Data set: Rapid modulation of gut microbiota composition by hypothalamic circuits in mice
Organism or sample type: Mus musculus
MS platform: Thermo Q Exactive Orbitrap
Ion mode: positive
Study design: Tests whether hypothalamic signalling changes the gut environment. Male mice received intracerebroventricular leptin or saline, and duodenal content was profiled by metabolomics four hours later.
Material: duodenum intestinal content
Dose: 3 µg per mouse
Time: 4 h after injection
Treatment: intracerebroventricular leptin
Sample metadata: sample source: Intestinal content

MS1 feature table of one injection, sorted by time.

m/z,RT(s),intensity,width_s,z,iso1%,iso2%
131.0814,881,2.7e5,19,-,-,-
114.0716,881,2.2e5,179,-,-,-
394.0985,881,1.4e5,16,-,-,-
474.2663,881,1.2e5,13,-,-,-
142.0612,881,8.6e4,192,-,-,-
427.1056,881,7.5e4,13,-,-,-
93.0651,881,7.2e4,93,-,-,-
92.0025,881,6.2e4,26,-,-,-
405.0928,881,6.1e4,16,-,-,-
165.0546,881,6.1e4,138,-,-,-
378.1300,881,5.4e4,16,-,-,-
442.2766,881,5.1e4,13,-,-,-
441.3401,881,4.8e4,45,-,-,-
92.1102,881,4.1e4,55,-,-,-
117.0676,881,3.4e4,19,-,-,-
278.1603,884,3.7e5,13,2,39,-
555.3132,884,1.6e5,10,-,-,-
114.0555,884,1.4e5,45,-,-,-
415.1752,884,1.0e5,16,-,-,-
159.1127,884,9.8e4,19,-,-,-
154.0722,884,7.2e4,58,-,-,-
505.2528,884,6.7e4,16,-,-,-
137.0652,884,6.5e4,288,-,-,-
183.0845,884,6.4e4,74,-,-,-
143.1179,884,5.9e4,298,-,-,-
146.0964,884,3.7e4,119,-,-,-
269.1605,887,1.5e6,13,-,-,-
62.0603,887,8.5e5,189,-,-,-
79.9897,887,7.4e5,13,-,-,-
428.2863,887,6.4e5,13,-,-,-
60.0811,887,3.1e5,700,-,-,-
214.6469,887,2.8e5,16,-,-,-
376.2954,887,2.4e5,205,1,33,-
83.0407,887,1.9e5,39,-,-,-
121.0839,887,1.0e5,16,-,-,-
127.0325,887,9.5e4,214,-,-,-
383.2032,887,9.0e4,26,-,-,-
157.0972,887,8.5e4,401,-,-,-
400.2953,887,7.5e4,189,-,-,-
325.0245,887,7.2e4,22,-,-,-
283.9977,887,7.0e4,29,-,-,-
242.1496,887,6.3e4,51,-,-,-
154.0862,887,5.7e4,275,-,-,-
219.1338,887,5.3e4,275,-,-,-
352.1975,887,5.2e4,19,-,-,-
324.2893,887,4.2e4,173,-,-,-
124.0869,887,3.8e4,61,-,-,-
106.0499,890,8.5e5,134,-,-,-
82.0481,890,7.7e5,29,1,10,-
198.1235,890,3.5e5,13,-,-,-
136.0482,890,3.5e5,22,-,-,-
359.2396,890,2.1e5,26,-,-,-
385.2555,890,1.7e5,19,-,-,-
227.6548,890,1.3e5,22,-,-,-
408.2126,890,1.1e5,13,-,-,-
102.0662,890,1.0e5,51,-,-,-
124.0587,890,9.0e4,314,-,-,-
458.2967,890,7.1e4,29,-,-,-
137.0709,890,7.0e4,391,-,-,-
274.0422,890,6.4e4,26,-,-,-
114.0517,890,5.8e4,22,-,-,-
146.1651,890,5.6e4,64,-,-,-
182.0924,890,5.5e4,205,-,-,-
154.0611,890,4.8e4,179,-,-,-
167.1178,890,4.1e4,150,-,-,-
454.3022,893,9.7e4,16,-,-,-
453.2456,893,5.6e4,16,-,-,-
374.2394,897,9.6e5,13,-,-,-
331.2336,897,8.9e5,16,1,15,-
365.2180,897,4.4e5,13,-,-,-
356.1924,897,4.4e5,13,-,-,-
129.0658,897,3.6e5,542,-,-,-
432.2807,897,1.1e5,45,-,-,-
130.1086,897,7.0e4,141,-,-,-
402.2706,897,6.8e4,48,-,-,-
204.1475,897,6.8e4,16,-,-,-
423.2346,897,6.4e4,13,-,-,-
225.1231,897,5.4e4,26,-,-,-
107.0604,897,5.3e4,141,-,-,-
95.0634,897,4.8e4,19,-,-,-
487.0881,897,4.6e4,22,-,-,-
438.3207,897,3.5e4,32,-,-,-
109.0717,897,3.2e4,29,-,-,-
634.3222,900,3.1e5,19,1,29,-
395.2285,900,3.0e5,13,-,-,-
457.2401,900,2.7e5,19,-,-,-
466.2656,900,2.4e5,13,-,-,-
317.6648,900,2.3e5,13,-,-,-
171.0763,900,1.2e5,61,-,-,-
133.0799,900,6.5e4,51,-,-,-
465.1063,900,6.1e4,22,-,-,-
782.5670,900,5.4e4,109,-,-,-
262.0504,903,8.5e5,13,-,-,-
157.0608,903,3.3e5,38,-,-,-
304.0223,903,3.3e5,26,-,-,-
133.0277,903,2.9e5,10,-,-,-
169.0607,903,2.6e5,54,-,-,-
160.0968,903,2.4e5,170,-,-,-
248.0214,903,2.3e5,10,-,-,-
137.9832,903,1.3e5,16,-,-,-
